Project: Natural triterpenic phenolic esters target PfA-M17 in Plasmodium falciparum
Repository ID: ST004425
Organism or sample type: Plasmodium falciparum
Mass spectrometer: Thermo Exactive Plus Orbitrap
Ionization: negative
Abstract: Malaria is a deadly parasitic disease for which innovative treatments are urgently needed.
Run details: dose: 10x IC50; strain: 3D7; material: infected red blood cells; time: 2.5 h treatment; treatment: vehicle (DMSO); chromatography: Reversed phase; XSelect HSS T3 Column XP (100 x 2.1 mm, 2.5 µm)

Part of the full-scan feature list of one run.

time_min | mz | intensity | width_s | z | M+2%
8.70 | 174.113 | 3.8e5 | 67 | 1 | -
8.71 | 158.118 | 2.6e6 | 22 | - | -
8.75 | 96.969 | 3.2e6 | 2 | - | -
8.75 | 100.040 | 1.0e6 | 32 | - | -
8.78 | 158.118 | 3.1e6 | 3 | - | -
8.78 | 305.022 | 5.4e5 | 31 | - | -
8.79 | 214.180 | 1.6e6 | 17 | - | -
8.79 | 235.117 | 9.6e5 | 42 | - | -
8.79 | 121.031 | 5.5e5 | 72 | - | -
8.80 | 181.008 | 1.3e6 | 30 | - | -
8.81 | 89.024 | 2.0e6 | 4 | - | -
8.82 | 219.086 | 2.9e6 | 41 | - | -
8.82 | 178.972 | 1.6e6 | 9 | - | -
8.82 | 155.001 | 1.4e6 | 77 | - | -
8.82 | 216.159 | 6.4e5 | 48 | - | -
8.83 | 96.969 | 3.3e6 | 4 | - | -
8.83 | 127.001 | 1.7e6 | 4 | - | -
8.83 | 99.006 | 1.1e6 | 21 | - | -
8.83 | 130.050 | 1.0e6 | 6 | 1 | -
8.83 | 217.107 | 1.0e6 | 41 | - | -
8.83 | 141.014 | 3.8e5 | 9 | - | -
8.86 | 169.047 | 1.3e6 | 31 | - | -
8.88 | 158.118 | 3.2e6 | 6 | - | -
8.88 | 184.001 | 2.9e6 | 11 | 1 | 1
8.88 | 205.982 | 5.8e5 | 9 | - | -
8.89 | 127.001 | 1.6e6 | 5 | - | -
8.91 | 159.065 | 1.2e6 | 40 | 1 | -
8.92 | 158.118 | 3.5e6 | 4 | 1 | -
8.92 | 200.165 | 2.5e6 | 17 | 1 | -
8.92 | 214.180 | 2.4e6 | 9 | 1 | -
8.92 | 155.032 | 7.5e5 | 31 | - | -
8.92 | 230.175 | 5.4e5 | 36 | 1 | -
8.92 | 113.021 | 5.2e5 | 31 | - | -
8.92 | 181.071 | 4.0e5 | 41 | - | -
8.92 | 115.039 | 3.7e5 | 21 | - | -
8.93 | 143.991 | 1.5e6 | 2 | - | -
8.94 | 146.965 | 1.1e6 | 2 | - | -
8.95 | 96.969 | 2.0e6 | 2 | - | -
8.96 | 119.946 | 4.7e5 | 5 | - | -
8.97 | 124.983 | 2.2e6 | 2 | - | -
8.97 | 97.965 | 5.0e5 | 4 | - | -
8.97 | 174.001 | 4.0e5 | 5 | - | -
8.98 | 225.993 | 4.0e5 | 13 | - | -
8.99 | 96.969 | 7.6e5 | 5 | - | -
9.00 | 143.991 | 3.1e6 | 5 | 1 | 2
9.02 | 155.009 | 5.2e5 | 3 | - | -
9.05 | 161.913 | 4.0e5 | 8 | - | -
9.05 | 326.192 | 3.9e5 | 9 | - | -
9.06 | 159.964 | 4.3e5 | 10 | - | -
9.07 | 155.009 | 7.6e5 | 5 | 1 | -
9.07 | 89.024 | 6.5e5 | 5 | - | -
9.08 | 143.991 | 3.1e6 | 6 | - | -
9.08 | 103.040 | 2.6e6 | 4 | - | -
9.10 | 188.017 | 1.6e6 | 6 | - | -
9.15 | 158.118 | 4.0e6 | 4 | - | -
9.15 | 322.043 | 5.7e5 | 9 | - | -
9.16 | 89.024 | 1.5e6 | 6 | - | -
9.16 | 178.972 | 1.1e6 | 5 | - | -
9.17 | 127.001 | 1.4e6 | 20 | 1 | -
9.17 | 211.073 | 5.8e5 | 18 | 1 | -
9.18 | 249.054 | 1.4e6 | 8 | 1 | 15
9.19 | 181.008 | 1.4e6 | 18 | - | -
9.19 | 155.001 | 1.3e6 | 21 | - | -
9.19 | 99.006 | 1.2e6 | 9 | - | -
9.19 | 178.972 | 1.2e6 | 14 | - | -
9.19 | 156.990 | 1.1e6 | 23 | - | -
9.19 | 201.025 | 9.0e5 | 48 | - | -
9.19 | 194.094 | 7.5e5 | 20 | 1 | -
9.19 | 171.027 | 7.2e5 | 20 | - | -
9.19 | 195.042 | 5.4e5 | 18 | - | -
9.19 | 116.972 | 5.2e5 | 17 | - | -
9.20 | 223.019 | 3.4e6 | 18 | 1 | -
9.20 | 96.969 | 2.3e6 | 8 | - | -
9.21 | 159.065 | 1.2e6 | 27 | - | -
9.22 | 185.042 | 3.3e6 | 53 | - | -
9.22 | 200.165 | 3.1e6 | 30 | - | -
9.22 | 219.086 | 2.8e6 | 26 | 1 | -
9.24 | 110.975 | 5.3e5 | 6 | - | -
9.25 | 96.969 | 2.2e6 | 8 | - | -
9.25 | 155.032 | 8.6e5 | 20 | 1 | -
9.25 | 94.980 | 4.3e5 | 19 | - | -
9.25 | 305.021 | 3.9e5 | 18 | - | -
9.26 | 136.991 | 9.0e5 | 6 | 1 | 8
9.27 | 100.040 | 1.2e6 | 19 | - | -
9.33 | 89.024 | 1.4e6 | 6 | - | -
9.34 | 87.008 | 1.9e6 | 5 | - | -
9.34 | 113.021 | 6.1e5 | 25 | - | -
9.36 | 169.011 | 8.4e5 | 8 | 1 | -
9.37 | 87.008 | 2.1e6 | 4 | 1 | -
9.38 | 89.024 | 1.2e6 | 7 | - | -
9.39 | 197.042 | 3.9e5 | 9 | - | -
9.40 | 115.039 | 1.4e6 | 10 | 1 | -
9.42 | 100.040 | 1.3e6 | 4 | - | -
9.48 | 662.600 | 6.7e5 | 9 | 1 | -
9.50 | 96.969 | 1.6e6 | 2 | - | -
9.51 | 276.197 | 1.4e6 | 17 | - | -
9.63 | 185.012 | 7.1e5 | 7 | 1 | -
9.66 | 200.165 | 3.1e6 | 6 | - | -
9.72 | 200.165 | 3.3e6 | 10 | - | -
9.72 | 223.019 | 2.2e6 | 15 | - | -
9.73 | 215.183 | 4.0e6 | 19 | - | -
9.73 | 214.176 | 3.7e5 | 7 | - | -
9.79 | 214.185 | 3.9e5 | 25 | - | -
9.80 | 214.176 | 4.3e5 | 4 | - | -
9.82 | 168.990 | 8.2e5 | 17 | 1 | -
9.88 | 218.138 | 3.1e6 | 35 | - | -
9.89 | 214.176 | 4.2e5 | 4 | - | -
9.90 | 161.045 | 6.6e5 | 8 | 1 | -
9.96 | 223.019 | 2.3e6 | 8 | - | -
9.98 | 214.175 | 4.3e5 | 14 | - | -
10.02 | 214.176 | 5.2e5 | 10 | - | -
10.05 | 200.165 | 3.4e6 | 14 | - | -
10.07 | 223.019 | 2.1e6 | 3 | - | -
10.14 | 127.039 | 3.7e5 | 8 | - | -
10.15 | 145.050 | 2.1e6 | 7 | 1 | -
10.15 | 230.963 | 5.4e5 | 6 | - | -
10.15 | 227.053 | 4.0e5 | 8 | 1 | -
10.16 | 223.019 | 2.1e6 | 9 | - | -
10.17 | 158.118 | 4.0e6 | 54 | - | -
10.18 | 200.165 | 3.5e6 | 13 | - | -
10.22 | 214.175 | 5.3e5 | 16 | - | -
10.31 | 223.019 | 2.0e6 | 4 | - | -
10.38 | 200.165 | 3.7e6 | 4 | - | -
10.41 | 200.165 | 3.6e6 | 3 | - | -
10.45 | 245.113 | 7.1e5 | 8 | 1 | -
10.47 | 196.975 | 9.8e5 | 6 | 1 | 5
10.47 | 152.986 | 4.2e5 | 8 | - | -
10.50 | 200.165 | 3.6e6 | 4 | - | -
10.54 | 200.165 | 3.7e6 | 5 | - | -
10.54 | 223.019 | 2.0e6 | 5 | - | -
10.55 | 214.186 | 5.9e5 | 28 | 1 | -
10.56 | 214.176 | 7.6e5 | 18 | - | -
10.59 | 214.185 | 5.2e5 | 34 | - | -
10.63 | 282.167 | 5.1e5 | 104 | - | -
10.70 | 143.034 | 4.3e5 | 7 | 1 | -
10.72 | 310.168 | 1.1e6 | 99 | - | -
10.73 | 200.165 | 3.6e6 | 4 | - | -
10.73 | 223.019 | 2.2e6 | 16 | - | -
10.73 | 298.162 | 6.0e5 | 107 | - | -
10.73 | 378.186 | 4.4e5 | 104 | - | -
10.73 | 451.350 | 4.1e5 | 69 | - | -
10.79 | 313.079 | 5.4e5 | 9 | 1 | -
10.79 | 405.030 | 3.7e5 | 6 | 1 | -
10.80 | 242.175 | 9.0e5 | 88 | - | -
10.86 | 218.138 | 2.5e6 | 7 | - | -
10.87 | 177.076 | 3.5e6 | 9 | - | -
10.90 | 277.201 | 6.2e5 | 82 | - | -
10.91 | 429.368 | 7.4e5 | 53 | - | -
10.91 | 216.186 | 4.4e5 | 76 | - | -
10.94 | 223.019 | 2.1e6 | 3 | - | -
10.97 | 217.002 | 2.0e6 | 99 | - | -
10.97 | 219.086 | 1.1e6 | 3 | - | -
10.97 | 201.025 | 9.9e5 | 110 | 1 | 17
10.98 | 232.118 | 2.5e6 | 22 | - | -
10.98 | 390.285 | 1.0e6 | 63 | 1 | -
10.98 | 260.113 | 5.2e5 | 60 | - | -
10.98 | 200.165 | 2.8e6 | 8 | - | -
10.98 | 223.019 | 2.2e6 | 10 | - | -
10.98 | 275.201 | 1.1e6 | 84 | - | -
10.98 | 274.201 | 1.1e6 | 107 | 1 | -
10.98 | 123.021 | 5.1e5 | 66 | - | -
11.05 | 214.176 | 7.3e5 | 15 | - | -
11.08 | 373.306 | 8.9e5 | 99 | - | -
11.08 | 387.285 | 5.9e5 | 58 | 1 | -
11.08 | 214.186 | 5.1e5 | 2 | - | -
11.11 | 229.038 | 7.9e5 | 6 | 1 | -
11.14 | 388.269 | 1.4e6 | 46 | - | -
11.16 | 369.020 | 4.5e5 | 6 | 1 | -
11.18 | 362.049 | 1.9e6 | 6 | 1 | -
11.26 | 213.037 | 3.8e5 | 47 | - | -
11.27 | 217.002 | 1.7e6 | 33 | - | -
11.32 | 216.159 | 1.7e6 | 44 | 1 | -
11.35 | 209.058 | 1.6e6 | 23 | - | -
11.37 | 223.019 | 2.1e6 | 42 | - | -
11.37 | 262.128 | 1.2e6 | 40 | - | -
11.38 | 117.055 | 9.6e5 | 20 | 1 | -
11.41 | 234.105 | 2.8e6 | 22 | - | -
11.42 | 202.108 | 5.8e5 | 69 | - | -
11.43 | 124.991 | 1.6e6 | 5 | - | -
11.46 | 219.086 | 1.8e6 | 69 | 1 | -
11.48 | 173.128 | 8.8e5 | 146 | - | -
11.48 | 211.055 | 6.0e5 | 60 | - | -
11.49 | 230.175 | 1.8e6 | 130 | - | -
11.54 | 277.128 | 6.3e5 | 65 | - | -
11.55 | 232.118 | 4.1e6 | 46 | - | -
11.55 | 209.058 | 1.8e6 | 9 | 1 | -
11.55 | 208.074 | 3.9e5 | 50 | - | -
11.56 | 228.196 | 1.3e6 | 41 | 1 | -
11.60 | 178.079 | 4.4e5 | 59 | - | -
11.60 | 237.090 | 3.9e5 | 9 | - | -
11.61 | 158.024 | 1.5e6 | 8 | - | -
11.61 | 339.038 | 1.4e6 | 8 | 1 | 5
11.62 | 169.047 | 4.0e6 | 20 | - | -
11.62 | 200.165 | 3.0e6 | 8 | - | -
11.70 | 200.165 | 3.8e6 | 5 | - | -
11.70 | 129.055 | 1.8e6 | 3 | - | -
11.72 | 159.065 | 2.5e6 | 7 | 1 | -
11.72 | 241.068 | 4.4e5 | 6 | - | -
11.72 | 389.301 | 4.0e5 | 35 | - | -
11.75 | 129.055 | 2.8e6 | 5 | 1 | -
11.75 | 211.058 | 4.2e5 | 7 | - | -
11.77 | 114.092 | 1.2e6 | 42 | 1 | -
11.78 | 172.900 | 1.2e6 | 7 | - | -
11.79 | 116.928 | 2.9e6 | 5 | - | -
11.79 | 234.105 | 2.4e6 | 11 | - | -
11.79 | 160.935 | 5.8e5 | 9 | - | -
11.79 | 122.024 | 4.4e5 | 5 | - | -
11.80 | 130.944 | 2.1e6 | 8 | - | -
11.81 | 116.928 | 2.8e6 | 3 | - | -
11.82 | 346.054 | 2.7e6 | 6 | 1 | -
11.82 | 352.157 | 4.3e5 | 8 | - | -
11.83 | 174.898 | 2.4e6 | 3 | - | -
11.84 | 172.900 | 2.5e6 | 5 | - | -
11.85 | 209.058 | 1.6e6 | 31 | - | -
11.86 | 199.000 | 3.9e5 | 6 | - | -
11.90 | 234.105 | 2.6e6 | 15 | - | -
11.90 | 245.033 | 4.1e5 | 53 | - | -
11.91 | 177.076 | 4.0e6 | 5 | - | -
11.96 | 262.136 | 5.9e5 | 22 | - | -
11.99 | 216.159 | 1.8e6 | 24 | - | -
11.99 | 251.050 | 1.3e6 | 59 | - | -
11.99 | 209.040 | 5.0e5 | 24 | - | -
11.99 | 127.037 | 3.9e5 | 52 | - | -
12.00 | 294.254 | 1.0e6 | 9 | 1 | -
12.03 | 343.040 | 4.4e5 | 5 | - | -
12.05 | 276.217 | 5.4e5 | 16 | 1 | -
12.05 | 171.065 | 4.7e5 | 23 | 1 | -
12.06 | 233.121 | 4.3e5 | 25 | - | -
12.06 | 185.021 | 4.1e5 | 55 | - | -
12.06 | 246.133 | 3.8e5 | 146 | 1 | -
12.06 | 341.316 | 3.6e5 | 7 | 1 | -
12.07 | 141.055 | 8.6e5 | 23 | - | -
12.07 | 488.234 | 5.6e5 | 6 | - | -
12.08 | 260.149 | 1.6e6 | 48 | 1 | -
12.08 | 181.071 | 5.4e5 | 215 | - | -
12.09 | 247.117 | 4.3e5 | 56 | - | -
12.10 | 174.113 | 8.8e5 | 139 | - | -
12.10 | 279.081 | 7.6e5 | 49 | - | -
12.10 | 259.021 | 6.1e5 | 6 | - | -
12.15 | 185.006 | 1.3e6 | 6 | 1 | -
12.15 | 213.037 | 1.2e6 | 6 | 1 | -
12.15 | 228.995 | 5.4e5 | 4 | - | -
12.15 | 124.985 | 5.0e5 | 6 | - | -
12.16 | 207.014 | 5.3e5 | 4 | 1 | -
12.17 | 121.029 | 4.4e5 | 8 | - | -
12.18 | 248.032 | 7.7e5 | 6 | - | -
12.18 | 273.064 | 5.0e5 | 7 | 1 | -
12.20 | 117.019 | 1.2e6 | 2 | - | -
12.27 | 199.021 | 1.4e6 | 5 | 1 | -
12.27 | 227.053 | 7.5e5 | 6 | 1 | -
12.28 | 200.165 | 3.3e6 | 6 | - | -
12.32 | 114.092 | 1.3e6 | 32 | 1 | -
12.32 | 343.259 | 5.5e5 | 9 | 1 | -
12.33 | 234.133 | 2.0e6 | 68 | - | -
12.33 | 262.165 | 1.3e6 | 49 | - | -
12.33 | 167.034 | 5.5e5 | 6 | - | -
12.34 | 200.165 | 4.0e6 | 3 | - | -
12.35 | 212.128 | 8.9e5 | 6 | 1 | -
12.35 | 332.145 | 8.1e5 | 6 | 1 | -
12.35 | 372.139 | 6.4e5 | 5 | 1 | -
12.36 | 247.173 | 5.7e5 | 35 | - | -
12.37 | 131.071 | 3.8e5 | 22 | - | -
12.41 | 129.055 | 1.2e6 | 24 | - | -
12.41 | 115.003 | 5.2e5 | 6 | - | -
12.43 | 245.138 | 8.2e5 | 39 | 1 | -
12.44 | 170.051 | 1.2e6 | 59 | 1 | -
12.44 | 235.117 | 1.1e6 | 241 | - | -
12.45 | 229.191 | 2.2e6 | 54 | - | -
12.46 | 217.107 | 1.4e6 | 215 | - | -
12.47 | 263.149 | 1.3e6 | 54 | - | -
12.51 | 161.081 | 4.2e5 | 27 | - | -
12.53 | 317.243 | 7.7e5 | 43 | 1 | -
12.54 | 345.238 | 4.8e5 | 9 | - | -
12.55 | 483.182 | 1.4e6 | 6 | 1 | -
12.56 | 289.212 | 2.8e6 | 72 | - | -
12.56 | 285.217 | 6.8e5 | 8 | 1 | -
12.57 | 344.243 | 8.2e5 | 9 | 1 | 11
12.57 | 149.062 | 7.1e5 | 46 | - | -
12.57 | 284.222 | 4.8e5 | 11 | 1 | 26
12.59 | 240.159 | 1.1e6 | 7 | 1 | -
12.59 | 247.129 | 4.2e5 | 38 | - | -
12.59 | 270.170 | 7.8e5 | 415 | - | -
12.61 | 303.191 | 5.8e5 | 6 | 1 | -
12.62 | 247.056 | 1.1e6 | 6 | 1 | -
12.65 | 177.076 | 3.2e6 | 13 | - | -
12.67 | 182.045 | 4.9e5 | 6 | - | -
12.68 | 138.055 | 9.9e5 | 6 | 1 | -
12.68 | 300.216 | 5.7e5 | 20 | - | -
12.68 | 245.194 | 5.0e5 | 35 | - | -
12.69 | 177.076 | 3.1e6 | 2 | - | -
12.69 | 230.175 | 2.9e6 | 55 | - | -
12.70 | 261.071 | 8.1e5 | 9 | 1 | -
12.71 | 192.095 | 3.8e6 | 3 | - | -
12.71 | 275.087 | 1.2e6 | 6 | 1 | -
12.72 | 191.087 | 6.0e5 | 8 | - | -
12.72 | 150.092 | 4.7e5 | 6 | - | -
12.73 | 218.138 | 4.1e6 | 5 | - | -
12.73 | 244.190 | 3.6e6 | 35 | - | -
12.73 | 191.095 | 6.3e5 | 5 | 1 | -
12.75 | 359.290 | 8.9e5 | 9 | 1 | -
12.75 | 299.269 | 7.5e5 | 9 | 1 | -
12.76 | 171.065 | 4.9e5 | 14 | - | -
12.77 | 273.094 | 3.9e5 | 17 | - | -
12.80 | 218.138 | 3.9e6 | 2 | - | -
12.80 | 177.076 | 3.1e6 | 2 | - | -
12.81 | 187.060 | 4.1e5 | 9 | - | -
12.83 | 131.034 | 2.8e6 | 12 | 1 | -
12.84 | 177.076 | 3.1e6 | 12 | - | -
12.84 | 328.248 | 1.2e6 | 10 | 1 | -
12.85 | 247.056 | 1.7e6 | 6 | 1 | -
12.86 | 268.227 | 4.3e5 | 12 | - | -
12.87 | 214.108 | 3.8e5 | 36 | - | -
12.88 | 285.253 | 5.1e5 | 18 | - | -
12.90 | 158.009 | 3.9e5 | 6 | - | -
12.91 | 141.016 | 4.2e6 | 3 | - | -
12.91 | 351.078 | 2.2e6 | 4 | 1 | -
12.91 | 141.055 | 1.5e6 | 15 | 1 | -
12.91 | 257.038 | 1.0e6 | 7 | 1 | -
12.91 | 373.059 | 9.9e5 | 5 | 1 | -
12.91 | 197.017 | 4.3e5 | 8 | - | -
12.92 | 175.031 | 5.9e5 | 2 | - | -
12.93 | 175.038 | 5.1e5 | 6 | - | -
12.94 | 161.045 | 9.1e5 | 7 | 1 | -
12.94 | 186.113 | 4.8e5 | 91 | - | -
12.94 | 175.031 | 4.2e5 | 4 | - | -
12.99 | 147.029 | 1.5e6 | 7 | 1 | -
12.99 | 115.039 | 6.8e5 | 21 | - | -
13.01 | 284.258 | 2.5e6 | 8 | 1 | -
13.01 | 372.310 | 1.3e6 | 8 | 1 | -
13.01 | 513.461 | 5.9e5 | 8 | 1 | -
13.02 | 202.107 | 2.9e6 | 14 | 1 | -
13.02 | 320.234 | 8.8e5 | 7 | 1 | 32
13.02 | 499.446 | 4.2e5 | 8 | 1 | -
13.03 | 290.160 | 6.1e5 | 116 | - | -
13.04 | 218.139 | 3.8e6 | 6 | - | -
13.04 | 177.076 | 2.5e6 | 40 | - | -
13.04 | 227.175 | 1.5e6 | 9 | 1 | -
13.04 | 157.050 | 1.2e6 | 13 | 1 | -
13.04 | 147.065 | 9.7e5 | 19 | 1 | -
13.04 | 310.198 | 7.7e5 | 10 | 1 | -
13.04 | 259.209 | 6.8e5 | 24 | - | -
13.04 | 238.084 | 4.4e5 | 18 | - | -
13.05 | 172.097 | 3.5e6 | 14 | - | -
13.05 | 202.107 | 3.1e6 | 6 | 1 | -
13.05 | 133.014 | 2.9e6 | 2 | - | -
13.05 | 206.118 | 5.9e5 | 6 | 1 | -
13.05 | 263.211 | 3.8e5 | 7 | - | -
13.06 | 262.128 | 1.5e6 | 22 | 1 | -
13.08 | 290.213 | 1.3e6 | 24 | 1 | -
13.08 | 282.206 | 6.4e5 | 48 | - | -
13.09 | 178.123 | 4.9e5 | 7 | 1 | -
13.11 | 215.016 | 5.4e5 | 6 | - | -
13.12 | 134.017 | 3.2e6 | 6 | - | -
13.12 | 275.020 | 6.7e5 | 5 | 1 | -
13.14 | 633.124 | 1.1e6 | 9 | 1 | 8
13.15 | 306.065 | 7.1e5 | 6 | 2 | -
13.15 | 227.212 | 4.0e5 | 10 | - | -
13.17 | 287.233 | 3.9e5 | 9 | 1 | -
13.20 | 117.055 | 1.8e6 | 21 | - | -
13.20 | 129.019 | 1.2e6 | 6 | 1 | -
13.21 | 285.217 | 2.8e6 | 9 | 1 | -
13.21 | 321.193 | 7.7e5 | 8 | 1 | 31
13.21 | 373.269 | 6.7e5 | 9 | 1 | -
13.21 | 265.055 | 6.1e5 | 6 | 1 | -
13.22 | 145.086 | 3.5e6 | 14 | 1 | -
13.23 | 218.139 | 3.8e6 | 7 | - | -
13.23 | 174.956 | 2.4e6 | 15 | - | -
13.23 | 338.065 | 2.0e6 | 6 | 1 | 5
13.24 | 145.086 | 3.7e6 | 3 | 1 | -
13.24 | 342.227 | 3.8e5 | 194 | - | -
13.25 | 159.065 | 3.6e6 | 10 | 1 | -
13.25 | 304.175 | 2.2e6 | 66 | 1 | -
13.25 | 154.087 | 1.2e6 | 77 | 1 | -
13.26 | 218.139 | 4.0e6 | 6 | - | -
13.26 | 172.097 | 3.2e6 | 11 | - | -
13.27 | 174.956 | 2.7e6 | 2 | - | -
13.28 | 354.060 | 3.9e6 | 5 | 1 | 4
13.29 | 259.128 | 1.5e6 | 6 | 1 | -
13.29 | 376.041 | 4.3e5 | 6 | - | -
13.30 | 172.097 | 3.1e6 | 3 | - | -
13.30 | 256.191 | 1.6e6 | 17 | 1 | -
13.30 | 219.086 | 7.9e5 | 5 | - | -
13.30 | 303.227 | 4.2e5 | 27 | - | -
13.31 | 268.190 | 8.3e5 | 28 | 1 | -
13.32 | 219.123 | 4.0e5 | 45 | - | -
13.33 | 112.985 | 6.2e5 | 10 | - | -
13.33 | 184.097 | 3.9e5 | 53 | - | -
13.33 | 286.237 | 3.8e5 | 12 | - | -
13.34 | 174.956 | 3.5e6 | 4 | - | -
13.34 | 174.040 | 6.7e5 | 6 | - | -
13.34 | 359.254 | 6.6e5 | 14 | 1 | -
13.35 | 284.222 | 4.6e5 | 26 | - | -
13.36 | 242.211 | 3.6e6 | 18 | 1 | -
13.36 | 172.097 | 3.1e6 | 22 | - | -
13.36 | 156.102 | 2.5e6 | 40 | 1 | -
13.36 | 275.087 | 2.1e6 | 5 | 1 | -
13.36 | 299.232 | 1.4e6 | 25 | 1 | -
13.36 | 315.227 | 5.8e5 | 12 | 1 | -
13.37 | 218.139 | 4.0e6 | 17 | - | -
13.37 | 135.011 | 1.3e6 | 5 | - | -
